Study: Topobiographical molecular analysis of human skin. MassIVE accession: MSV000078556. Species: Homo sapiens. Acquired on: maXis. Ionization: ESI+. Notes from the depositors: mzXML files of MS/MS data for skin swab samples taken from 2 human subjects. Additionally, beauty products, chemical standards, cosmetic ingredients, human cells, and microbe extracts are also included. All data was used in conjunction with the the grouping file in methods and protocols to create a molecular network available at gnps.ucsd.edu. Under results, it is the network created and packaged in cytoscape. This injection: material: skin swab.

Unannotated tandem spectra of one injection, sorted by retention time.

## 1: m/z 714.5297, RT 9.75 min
173.1507 35
175.1342 18
177.0896 25
231.1956 36
270.2146 18
298.7390 26
327.7638 21
377.1920 38
712.5179 16
714.5370 100

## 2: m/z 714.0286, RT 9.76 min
115.1106 32
173.1525 100
177.0906 42
231.1944 44
289.2300 30
291.2100 30
299.2498 30
327.7574 62
377.1974 56
711.5545 43

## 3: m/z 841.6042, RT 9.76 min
115.1109 18
117.0895 8
173.1511 17
175.1312 9
185.1299 8
227.1994 8
838.6342 86
839.1367 100
839.6366 56
841.6147 47

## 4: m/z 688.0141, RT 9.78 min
255.2297 10
283.2622 12
309.2791 100
310.2808 24
401.2285 11
403.2482 11
685.3878 12
685.5125 19
686.5056 27
688.0193 46

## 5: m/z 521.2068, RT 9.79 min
98.9838 12
111.0760 6
149.0982 6
155.1745 6
177.0877 16
179.0952 6
239.1412 12
268.1997 6
519.4495 10
521.2138 100

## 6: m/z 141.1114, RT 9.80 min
98.0693 16
112.0862 57
113.0905 4
115.9626 4
121.0407 7
126.9658 3
141.1126 100

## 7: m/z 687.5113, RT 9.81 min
283.2613 12
307.2611 9
309.2778 100
310.2815 21
311.2896 13
401.2340 10
604.4943 8
684.8279 9
685.5039 24
687.5191 57

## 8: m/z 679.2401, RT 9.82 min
191.1076 3
283.2626 9
337.1034 46
338.1057 6
361.2365 3
365.1347 100
366.1380 24
367.1431 5
379.2463 3
676.6058 5

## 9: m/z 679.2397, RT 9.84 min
117.0893 4
283.2629 4
309.2708 2
337.1043 43
338.1054 9
365.1360 100
365.1997 3
366.1362 22
367.1448 5
676.6102 5

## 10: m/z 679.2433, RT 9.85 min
283.2620 3
337.1042 47
338.1038 9
339.1125 2
365.1350 100
366.1387 20
367.1423 3
677.6103 2

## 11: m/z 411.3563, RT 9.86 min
95.0853 6
105.0704 7
132.1043 6
134.0906 8
160.0894 7
213.1460 7
214.1340 7
251.0510 10
343.0279 6
411.3622 100

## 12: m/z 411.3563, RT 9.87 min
103.0525 4
107.0853 5
153.0717 5
160.0868 4
162.0954 5
244.9396 4
275.2695 10
276.2693 6
295.8911 4
411.3603 100

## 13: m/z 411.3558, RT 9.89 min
105.0663 3
114.0925 3
117.0677 6
119.0855 5
130.0829 3
133.0841 3
160.0893 4
177.0877 5
241.2014 3
411.3611 100

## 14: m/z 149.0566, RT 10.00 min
100.9961 6
105.0328 44
107.0543 6
112.9528 10
118.9694 10
130.0096 9
130.9675 17
130.9923 7
132.0021 11
149.0589 100
